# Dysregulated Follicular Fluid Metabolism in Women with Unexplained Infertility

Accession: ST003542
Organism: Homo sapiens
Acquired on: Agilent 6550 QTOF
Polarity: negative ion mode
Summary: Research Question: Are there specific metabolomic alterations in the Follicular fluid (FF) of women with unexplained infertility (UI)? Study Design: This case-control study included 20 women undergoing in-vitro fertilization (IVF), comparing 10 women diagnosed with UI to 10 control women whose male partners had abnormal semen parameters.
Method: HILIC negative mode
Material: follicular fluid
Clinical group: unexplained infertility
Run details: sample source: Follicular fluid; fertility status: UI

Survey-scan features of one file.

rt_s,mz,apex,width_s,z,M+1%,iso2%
1230,116.0490,4.2e2,8,-,-,-
1230,102.9560,3.4e2,6,-,-,-
1231,140.9174,7.1e2,46,-,-,-
1231,183.9128,5.1e2,9,-,-,-
1231,163.0036,4.8e2,12,-,-,-
1232,119.9141,4.6e2,14,-,-,-
1232,137.0236,3.6e2,15,-,-,-
1233,247.0401,1.1e3,46,-,-,-
1233,176.8255,5.1e2,31,-,-,-
1233,267.8484,4.6e2,5,-,-,-
1233,200.9209,4.2e2,6,-,-,-
1234,143.8662,8.0e2,70,-,-,-
1235,186.8718,9.1e2,39,-,-,-
1235,185.8798,5.4e2,29,-,-,-
1235,170.9876,4.6e2,15,-,-,-
1236,253.8243,3.2e2,15,-,-,-
1237,185.8764,6.2e2,50,-,-,-
1237,222.8395,5.2e2,9,-,-,-
1237,267.8434,3.8e2,9,-,-,-
1241,220.8440,6.4e2,9,-,-,-
1241,314.8795,3.6e2,6,-,-,-
1241,126.8804,3.1e2,6,-,-,-
1243,262.7824,3.5e2,17,-,-,-
1244,127.0024,3.5e2,12,-,-,-
1244,172.9578,3.4e2,10,-,-,-
1245,202.8018,6.8e2,101,-,-,-
1245,140.9145,6.1e2,10,-,-,-
1245,155.8719,5.8e2,49,-,-,-
1246,246.0934,9.2e2,15,-,-,-
1247,207.9305,9.2e2,47,-,-,-
1247,165.9008,4.6e2,14,-,-,-
1247,170.8704,4.1e2,10,-,-,-
1247,305.0467,3.6e2,10,-,-,-
1247,151.9194,3.1e2,13,-,-,-
1248,267.8498,4.6e2,7,-,-,-
1248,116.0505,4.4e2,10,-,-,-
1248,230.8476,4.2e2,11,-,-,-
1249,230.9557,6.7e2,22,-,-,-
1249,239.9034,5.6e2,43,-,-,-
1249,222.8139,5.1e2,22,-,-,-
1249,317.8297,5.1e2,45,-,-,-
1249,343.9942,3.2e2,11,-,-,-
1251,112.9848,8.2e2,24,-,-,-
1251,187.8729,6.4e2,40,-,-,-
1251,217.8535,5.8e2,11,-,-,-
1251,314.8794,4.3e2,8,-,-,-
1251,137.8984,2.7e2,11,-,-,-
1252,137.0252,5.3e2,22,-,-,-
1252,233.0658,3.7e2,9,-,-,-
1252,266.7998,3.2e2,10,-,-,-
1253,279.8561,7.1e2,61,-,-,-
1253,135.8990,6.2e2,14,-,-,-
1254,162.0185,6.5e2,71,-,-,-
1254,163.0007,4.6e2,18,-,-,-
1254,150.9818,3.4e2,21,-,-,-
1255,138.9193,7.7e2,30,-,-,-
1255,267.8469,4.5e2,21,-,-,-
1255,427.6667,2.9e2,7,-,-,-
1256,283.2635,6.3e2,98,-,-,-
1256,222.8428,4.9e2,17,-,-,-
1257,206.8693,7.9e2,51,-,-,-
1257,132.8844,6.7e2,26,-,-,-
1257,183.9127,5.6e2,20,-,-,-
1257,176.0438,5.0e2,26,-,-,-
1257,263.8489,4.7e2,23,-,-,-
1258,256.9546,9.0e2,66,-,-,-
1258,134.8936,4.9e2,15,-,-,-
1258,281.8550,3.7e2,11,-,-,-
1259,228.9593,6.8e2,45,-,-,-
1259,202.8029,5.2e2,13,-,-,-
1259,150.9469,4.0e2,49,-,-,-
1259,268.7996,2.9e2,9,-,-,-
1259,137.0208,2.6e2,10,-,-,-
1260,312.8806,5.0e2,44,-,-,-
1261,633.0875,6.7e2,75,-,-,-
1263,256.7701,2.9e2,13,-,-,-
1264,253.8262,3.5e2,20,-,-,-
1264,231.8711,3.4e2,11,-,-,-
1265,246.0933,8.9e2,21,-,-,-
1265,173.8289,5.2e2,32,-,-,-
1265,208.8674,4.1e2,14,-,-,-
1266,229.8733,7.8e2,91,-,-,-
1266,165.8397,6.3e2,30,-,-,-
1266,146.9383,4.2e2,11,-,-,-
1266,305.0486,3.2e2,9,-,-,-
1267,409.6566,1.0e3,7,-,-,-
1267,140.9188,4.6e2,7,-,-,-
1267,182.9867,4.0e2,16,-,-,-
1267,306.9386,2.8e2,10,-,-,-
1268,206.9723,4.4e2,12,-,-,-
1268,170.9868,4.3e2,37,-,-,-
1268,158.9526,4.1e2,14,-,-,-
1268,264.9891,3.4e2,12,-,-,-
1269,154.9738,8.8e2,16,-,-,-
1269,170.9449,7.4e2,25,-,-,-
1270,222.8455,6.1e2,17,-,-,-
1270,155.8706,5.6e2,8,-,-,-
1270,248.9729,5.5e2,32,-,-,-
1270,266.8020,3.6e2,9,-,-,-
1270,152.8821,3.0e2,6,-,-,-
1272,207.9310,8.5e2,26,-,-,-
1272,228.8514,5.5e2,11,-,-,-
1273,230.9493,5.9e2,7,-,-,-
1273,312.8844,5.3e2,7,-,-,-
1273,121.0283,3.5e2,9,-,-,-
1275,143.8866,9.4e2,34,-,-,-
1275,230.8471,5.5e2,19,-,-,-
1276,154.9600,8.1e2,14,-,-,-
1278,183.9125,5.9e2,32,-,-,-
1278,196.9074,3.6e2,13,-,-,-
1279,317.0987,6.3e2,45,-,-,-
1279,150.9826,4.0e2,15,-,-,-
1279,256.9866,3.1e2,7,-,-,-
1279,123.0075,2.4e2,5,-,-,-
1280,265.8508,6.9e2,12,-,-,-
1280,184.9465,4.7e2,5,-,-,-
1281,246.0963,1.0e3,16,-,-,-
1281,185.8763,7.3e2,13,-,-,-
1281,102.9568,4.4e2,7,-,-,-
1281,262.7838,4.3e2,35,-,-,-
1282,156.9525,3.7e2,12,-,-,-
1283,228.9600,7.0e2,30,-,-,-
1283,155.8728,4.7e2,13,-,-,-
1283,233.0665,3.7e2,22,-,-,-
1283,170.9901,3.4e2,8,-,-,-
1284,220.8462,8.5e2,53,-,-,-
1284,165.8375,5.2e2,28,-,-,-
1284,176.8255,4.9e2,24,-,-,-
1284,231.8707,2.7e2,6,-,-,-
1285,169.8300,1.1e3,11,-,-,-
1285,132.8844,7.5e2,11,-,-,-
1285,246.9260,5.3e2,27,-,-,-
1288,222.8101,7.1e2,16,-,-,-
1288,281.8522,5.4e2,9,-,-,-
1289,170.8936,6.5e2,13,-,-,-
1289,267.8435,3.7e2,9,-,-,-
1290,222.8449,6.1e2,12,-,-,-
1290,140.9173,5.8e2,28,-,-,-
1290,225.8971,3.1e2,11,-,-,-
1291,148.9485,7.8e2,54,-,-,-
1291,185.8791,6.3e2,26,-,-,-
1291,121.0294,5.6e2,7,-,-,-
1291,136.9113,3.5e2,13,-,-,-
1292,222.8419,5.7e2,17,-,-,-
1292,171.0183,4.8e2,27,-,-,-
1292,206.9698,4.2e2,16,-,-,-
1292,150.8865,4.0e2,12,-,-,-
1293,230.9522,6.1e2,9,-,-,-
1293,203.8395,2.8e2,10,-,-,-
1294,633.0882,6.9e2,17,-,-,-
1294,267.8483,4.1e2,9,-,-,-
1294,146.9609,4.0e2,10,-,-,-
1295,132.8850,6.1e2,9,-,-,-
1295,188.8610,3.9e2,8,-,-,-
1296,186.8703,6.8e2,41,-,-,-
1296,200.9202,4.6e2,10,-,-,-
1297,120.9367,5.3e2,29,-,-,-
1297,633.1256,4.9e2,46,-,-,-
1297,208.8660,4.4e2,15,-,-,-
1299,202.8022,6.7e2,37,-,-,-
1299,220.9843,2.9e2,12,-,-,-
1301,187.8704,4.7e2,21,-,-,-
1302,170.9450,7.0e2,27,-,-,-
1302,231.8700,4.7e2,48,-,-,-
1302,228.8492,4.6e2,12,-,-,-
1303,132.9949,1.1e3,156,-,-,-
1303,210.9490,8.1e2,141,-,-,-
1303,239.9020,6.3e2,45,-,-,-
1303,155.8710,6.0e2,23,-,-,-
1303,138.9173,5.8e2,10,-,-,-
1303,261.8459,3.9e2,15,-,-,-
1304,181.8965,9.0e2,121,-,-,-
1304,258.8196,3.7e2,14,-,-,-
1305,156.9564,5.9e2,7,-,-,-
1305,188.8611,3.4e2,12,-,-,-
1306,150.8864,4.1e2,12,-,-,-
1307,633.0880,5.0e2,7,-,-,-
1307,264.9922,5.0e2,8,-,-,-
1307,249.0382,4.6e2,43,-,-,-
1307,343.9951,4.1e2,16,-,-,-
1308,152.9781,6.5e2,33,-,-,-
1308,246.9265,4.9e2,14,-,-,-
1308,314.8790,4.6e2,22,-,-,-
1308,176.8261,4.2e2,20,-,-,-
1308,127.0022,3.9e2,14,-,-,-
1310,196.9441,6.3e2,15,-,-,-
1311,262.7833,4.1e2,36,-,-,-
1311,158.9545,4.0e2,12,-,-,-
1313,110.9077,7.0e2,66,-,-,-
1313,246.0922,7.0e2,14,-,-,-
1313,196.9405,4.2e2,11,-,-,-
1314,144.9669,4.0e2,32,-,-,-
1315,229.8705,8.3e2,11,-,-,-
1315,267.8473,5.1e2,17,-,-,-
1316,228.9594,6.5e2,37,-,-,-
1316,130.9628,6.1e2,7,-,-,-
1316,208.8663,3.8e2,24,-,-,-
1316,233.0654,3.2e2,10,-,-,-
1317,180.9715,7.8e2,23,-,-,-
1317,162.0176,5.0e2,5,-,-,-
1317,230.8479,4.2e2,18,-,-,-
1318,247.0404,1.1e3,112,-,-,-
1318,143.8834,6.8e2,9,-,-,-
1318,317.8296,5.8e2,57,-,-,-
1319,217.8536,6.9e2,12,-,-,-
1319,165.9022,3.7e2,12,-,-,-
1320,172.9578,4.0e2,18,-,-,-
1322,158.8919,7.8e2,119,-,-,-
1322,279.8550,6.0e2,36,-,-,-
1322,186.8734,5.3e2,13,-,-,-
1322,146.9385,3.2e2,9,-,-,-
1323,248.9756,4.8e2,13,-,-,-
1324,150.9828,3.6e2,19,-,-,-
1325,249.0384,5.7e2,46,-,-,-
1325,239.8999,3.8e2,6,-,-,-
1325,206.8427,3.7e2,8,-,-,-
1325,610.0574,3.2e2,9,-,-,-
1326,185.8770,5.8e2,32,-,-,-
1326,112.9048,3.5e2,12,-,-,-
1327,209.8336,7.6e2,21,-,-,-
1327,222.8079,5.0e2,11,-,-,-
1328,246.9271,8.0e2,21,-,-,-
1328,222.8429,6.0e2,53,-,-,-
1328,176.8259,3.2e2,10,-,-,-
1329,256.8197,6.2e2,14,-,-,-
1329,264.9903,3.9e2,8,-,-,-
1329,156.9537,3.8e2,15,-,-,-
1330,134.8941,3.6e2,14,-,-,-
1331,154.9613,6.7e2,10,-,-,-
1331,303.0514,5.0e2,35,-,-,-
1331,312.8808,4.5e2,40,-,-,-
1331,173.8301,3.7e2,11,-,-,-
1334,210.9504,8.1e2,11,-,-,-
1334,118.0132,4.5e2,7,-,-,-
1334,188.8594,3.2e2,15,-,-,-
1335,152.8830,3.8e2,11,-,-,-
1336,633.0871,6.2e2,40,-,-,-
1336,150.9462,5.0e2,33,-,-,-
1337,196.9046,4.6e2,15,-,-,-
1338,206.9719,6.2e2,52,-,-,-
1338,152.9775,4.8e2,26,-,-,-
1338,230.8501,4.7e2,8,-,-,-
1338,165.9019,3.8e2,12,-,-,-
1338,253.8249,3.3e2,11,-,-,-
1339,204.8252,3.4e2,6,-,-,-
1340,138.9193,8.1e2,66,-,-,-
1340,200.9196,5.2e2,41,-,-,-
1340,258.8209,4.1e2,15,-,-,-
1340,261.8128,3.3e2,8,-,-,-
1341,163.0031,3.5e2,29,-,-,-
1341,138.8700,3.4e2,13,-,-,-
1342,155.8706,7.7e2,40,-,-,-
1342,156.9545,3.6e2,8,-,-,-
1342,182.9875,3.5e2,5,-,-,-
1344,279.8561,8.3e2,33,-,-,-
1344,154.9733,5.2e2,12,-,-,-
1344,176.0447,4.6e2,36,-,-,-
1344,611.0724,4.6e2,6,-,-,-
1344,116.9940,3.7e2,11,-,-,-
1346,230.9556,8.1e2,77,-,-,-
1346,229.8728,7.5e2,29,-,-,-
1346,119.9144,4.2e2,7,-,-,-
1346,306.9361,3.9e2,6,-,-,-
1347,317.8244,4.1e2,7,-,-,-
1347,268.8010,3.2e2,7,-,-,-
1348,208.8668,4.4e2,17,-,-,-
1348,312.8818,2.9e2,8,-,-,-
1349,426.0648,4.1e2,23,-,-,-
1350,265.8491,8.5e2,74,-,-,-
1350,248.9734,4.4e2,19,-,-,-
1350,230.8474,3.8e2,12,-,-,-
1351,228.9607,7.5e2,20,-,-,-
1351,170.9448,6.5e2,38,-,-,-
1351,230.9518,5.3e2,16,-,-,-
1351,246.9238,4.4e2,4,-,-,-
1351,134.8944,4.1e2,8,-,-,-
1351,633.1245,3.5e2,25,-,-,-
1351,208.9313,3.3e2,8,-,-,-
1351,145.8828,2.8e2,12,-,-,-
1352,176.8252,5.0e2,8,-,-,-
1353,162.0192,7.2e2,25,-,-,-
1353,228.9571,6.4e2,16,-,-,-
1354,258.8183,3.5e2,7,-,-,-
1354,188.8616,3.3e2,7,-,-,-
1355,186.8703,5.4e2,12,-,-,-
1355,121.0293,4.5e2,12,-,-,-
1355,206.9405,4.3e2,14,-,-,-
1356,110.9046,4.8e2,11,-,-,-
1356,256.7703,3.7e2,11,-,-,-
1358,132.8849,7.9e2,19,-,-,-
1359,229.8741,7.4e2,11,-,-,-
1359,151.9195,4.0e2,18,-,-,-
1360,154.9595,6.8e2,12,-,-,-
1360,246.9260,5.1e2,11,-,-,-
1362,263.8474,5.7e2,12,-,-,-
1362,136.9111,3.4e2,18,-,-,-
1363,265.8471,7.0e2,19,-,-,-
1363,229.8704,5.9e2,9,-,-,-
1363,162.0169,5.6e2,13,-,-,-
1364,158.9500,5.2e2,18,-,-,-
1364,144.9674,4.6e2,16,-,-,-
1364,262.7825,3.9e2,19,-,-,-
1365,228.8504,5.9e2,56,-,-,-
1365,183.9126,5.8e2,60,-,-,-
1365,196.9102,5.5e2,41,-,-,-
1365,261.8110,4.1e2,11,-,-,-
1366,185.8777,6.1e2,23,-,-,-
1367,196.9447,6.3e2,8,-,-,-
1371,239.9025,4.9e2,18,-,-,-
1371,135.8990,4.8e2,13,-,-,-
1372,154.9725,5.4e2,7,-,-,-
1372,256.7685,4.2e2,7,-,-,-
1374,263.8449,3.6e2,11,-,-,-
1375,110.9087,6.1e2,12,-,-,-
1375,155.8738,4.9e2,6,-,-,-
1376,262.7855,4.2e2,8,-,-,-
